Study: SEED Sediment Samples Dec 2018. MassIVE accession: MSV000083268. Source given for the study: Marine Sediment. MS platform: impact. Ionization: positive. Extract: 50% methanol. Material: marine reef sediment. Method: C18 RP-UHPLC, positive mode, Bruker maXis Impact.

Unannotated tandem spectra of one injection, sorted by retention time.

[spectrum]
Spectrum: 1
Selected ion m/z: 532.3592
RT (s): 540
      Ion m/z    norm. int.
       90.978            64
      158.964            53
      184.889            61
      200.952           182
      532.358           999

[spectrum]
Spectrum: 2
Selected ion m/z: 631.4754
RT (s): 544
      Ion m/z    norm. int.
      158.965            37
      184.886            22
      226.952            85
      252.879            21
      294.864            22
      629.398            29
      631.476           999

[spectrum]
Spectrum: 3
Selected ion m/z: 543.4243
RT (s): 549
      Ion m/z    norm. int.
       64.978            91
       90.976            49
      184.888            92
      200.952           597
      216.921            66
      252.876            87
      294.866            72
      540.534            43
      543.422           999

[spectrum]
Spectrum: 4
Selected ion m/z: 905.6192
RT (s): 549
      Ion m/z    norm. int.
       90.975            24
      158.964            60
      200.952            52
      216.918            21
      226.952           152
      294.942            35
      307.264            18
      336.928            23
      362.926            37
      834.044            23
      877.568            78
      878.074            39
      901.588            42
      902.088            23
      903.599            15
      905.617           999

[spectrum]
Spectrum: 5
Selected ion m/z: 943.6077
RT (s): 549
      Ion m/z    norm. int.
       90.977            47
      158.964            53
      200.951           134
      226.951           263
      336.916            47
      472.906            69
      540.895            40
      794.491            50
      794.982            42
      856.040            38
      877.565            83
      878.073           178
      878.566            84
      879.071            84
      907.089            56
      940.565            53
      941.600            45
      943.607           999

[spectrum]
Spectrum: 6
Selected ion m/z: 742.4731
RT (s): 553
      Ion m/z    norm. int.
      200.952           999
      216.924            85
      218.918            57
      226.950           204
      336.928           344
      342.775            66
      404.915            94
      410.858            51
      472.905            74
      596.367            69
      708.466            67
      708.972            80
      718.790            86
      719.115           108
      719.451           194
      719.784           105
      742.481           256

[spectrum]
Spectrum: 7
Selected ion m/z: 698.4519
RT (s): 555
      Ion m/z    norm. int.
       64.977            13
      158.963            53
      200.952            12
      216.925            16
      218.921            24
      226.952           127
      227.200            15
      252.877            12
      258.913            17
      294.866            22
      294.937            16
      311.301            12
      362.847            13
      661.406            16
      664.461            16
      674.759            32
      695.469            25
      698.451           999

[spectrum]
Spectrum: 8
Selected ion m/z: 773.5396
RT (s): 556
      Ion m/z    norm. int.
       90.976             8
      158.963            12
      200.951            25
      226.950            59
      294.936             6
      320.871             6
      336.930             6
      362.851            13
      362.927            12
      378.917             5
      676.936             6
      771.504             6
      773.539           999

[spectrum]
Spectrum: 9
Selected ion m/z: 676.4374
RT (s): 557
      Ion m/z    norm. int.
       64.979             8
       90.977             8
      200.953           170
      201.955             8
      216.924            13
      226.952            21
      227.201            36
      268.942            10
      336.927            44
      404.911            14
      642.430             7
      656.422             7
      674.759            42
      676.437           999

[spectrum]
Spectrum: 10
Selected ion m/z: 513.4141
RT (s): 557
      Ion m/z    norm. int.
       88.076            35
      128.954            86
      184.889            95
      242.850            40
      252.878            33
      256.263           407
      257.272            76
      283.263           329
      284.267            71
      311.295            37
      510.351            59
      513.414           999

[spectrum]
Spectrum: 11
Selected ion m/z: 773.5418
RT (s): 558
      Ion m/z    norm. int.
       90.978            60
      158.965           315
      200.954           304
      216.923           111
      226.951           999
      227.954            72
      294.868           132
      294.938            94
      320.857            66
      336.927           147
      362.929           187
      368.884           111
      413.271            61
      430.919            67
      771.503           133
      773.534           588

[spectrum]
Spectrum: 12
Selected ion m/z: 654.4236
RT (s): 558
      Ion m/z    norm. int.
      184.893             9
      200.953            15
      216.921             8
      226.951            14
      227.200            32
      654.424           999

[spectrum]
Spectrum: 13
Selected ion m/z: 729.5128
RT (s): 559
      Ion m/z    norm. int.
       90.978            12
      158.963            21
      200.949             9
      216.925             8
      226.950            27
      250.880             7
      252.877            20
      320.866            20
      388.855             8
      632.910            12
      685.443            10
      689.427             7
      704.439             6
      727.467            16
      727.970             9
      729.513           999

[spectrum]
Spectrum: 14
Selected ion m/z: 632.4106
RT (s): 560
      Ion m/z    norm. int.
      158.964             8
      226.951            14
      227.202            17
      612.052             5
      632.410           999

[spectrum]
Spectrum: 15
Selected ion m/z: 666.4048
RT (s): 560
      Ion m/z    norm. int.
      200.953            82
      226.952            66
      632.411           999
      632.912           621
      633.413           241
      633.916            54
      663.428            59
      664.438            47

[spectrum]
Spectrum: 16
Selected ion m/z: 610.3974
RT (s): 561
      Ion m/z    norm. int.
      200.952            25
      227.201            24
      610.397           999

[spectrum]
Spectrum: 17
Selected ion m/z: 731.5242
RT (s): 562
      Ion m/z    norm. int.
      158.964           109
      200.951           130
      218.918            49
      226.950           255
      252.875           126
      264.930            97
      320.864           177
      388.852            75
      456.838            51
      457.838            55
      462.888            49
      588.397            46
      610.903            44
      728.468            49
      729.470           134
      729.794            57
      729.982           115
      731.524           999

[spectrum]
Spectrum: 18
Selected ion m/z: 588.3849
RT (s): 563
      Ion m/z    norm. int.
      227.201            17
      588.385           999

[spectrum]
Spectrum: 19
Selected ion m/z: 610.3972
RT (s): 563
      Ion m/z    norm. int.
       64.979            25
       90.979            27
      158.962            24
      200.953           576
      226.952            31
      227.205            35
      336.930           108
      610.398           999

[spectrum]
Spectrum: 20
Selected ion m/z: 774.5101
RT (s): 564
      Ion m/z    norm. int.
      158.965            18
      174.951            16
      200.952            66
      226.950           104
      232.908            17
      336.925            13
      362.926            22
      368.886            19
      436.869            11
      588.390            14
      624.381            15
      625.386           122
      625.883           136
      626.398            51
      626.881            30
      771.517            23
      772.019            15
      774.510           999

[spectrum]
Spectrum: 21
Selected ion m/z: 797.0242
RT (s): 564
      Ion m/z    norm. int.
       90.977            22
      158.964           125
      200.954           104
      216.927            31
      226.951           118
      320.862            68
      336.927            35
      388.853            45
      394.818            20
      453.315            20
      456.835            48
      647.391            19
      730.499            31
      730.987            35
      794.503            26
      795.522            87
      797.026           999

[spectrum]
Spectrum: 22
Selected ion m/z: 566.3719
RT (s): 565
      Ion m/z    norm. int.
      158.964             6
      226.952             8
      227.201            14
      566.371           999

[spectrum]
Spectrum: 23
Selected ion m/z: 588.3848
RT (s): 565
      Ion m/z    norm. int.
      158.964            16
      184.888            15
      200.954            28
      216.920            13
      226.950             8
      227.201            30
      250.877             7
      252.874            20
      320.862             7
      568.361             6
      588.384           999

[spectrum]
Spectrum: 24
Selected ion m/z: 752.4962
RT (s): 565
      Ion m/z    norm. int.
       90.977            22
      158.963            35
      200.953            28
      216.922            95
      218.919            31
      226.952           129
      310.931            20
      342.868            23
      352.900            19
      410.868            24
      566.371            20
      585.391            19
      603.373           165
      603.876            88
      604.373            39
      695.448            15
      750.989            15
      752.498           999

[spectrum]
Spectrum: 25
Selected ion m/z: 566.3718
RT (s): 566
      Ion m/z    norm. int.
       90.977             5
      158.964            19
      226.951            27
      227.201             8
      566.371           999

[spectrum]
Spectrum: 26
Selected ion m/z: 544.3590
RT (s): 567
      Ion m/z    norm. int.
      200.951             6
      227.201             7
      544.358           999

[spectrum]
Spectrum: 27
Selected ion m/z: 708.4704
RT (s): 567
      Ion m/z    norm. int.
      200.953            67
      226.953            26
      232.911            10
      252.871            11
      307.261            11
      336.924            10
      368.894            10
      544.352            25
      544.866            12
      559.345           235
      559.846           133
      560.348            28
      560.847            13
      708.469           999

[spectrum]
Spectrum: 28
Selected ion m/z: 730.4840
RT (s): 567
      Ion m/z    norm. int.
       90.976            26
      158.963            27
      200.952            41
      216.926            26
      226.951            69
      252.873            17
      320.867            51
      326.904            20
      388.848            23
      409.297            18
      453.324            36
      454.322            21
      497.347            48
      541.372            15
      581.360            19
      581.852            17
      728.497            18
      730.484           999

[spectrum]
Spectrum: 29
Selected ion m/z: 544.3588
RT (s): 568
      Ion m/z    norm. int.
      200.951             6
      227.202             6
      544.358           999

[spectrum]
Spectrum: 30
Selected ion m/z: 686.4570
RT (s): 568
      Ion m/z    norm. int.
      158.965            24
      200.951            31
      216.922            36
      218.920            42
      226.954            61
      537.334           171
      537.836           112
      538.337            36
      684.441            22
      686.457           999
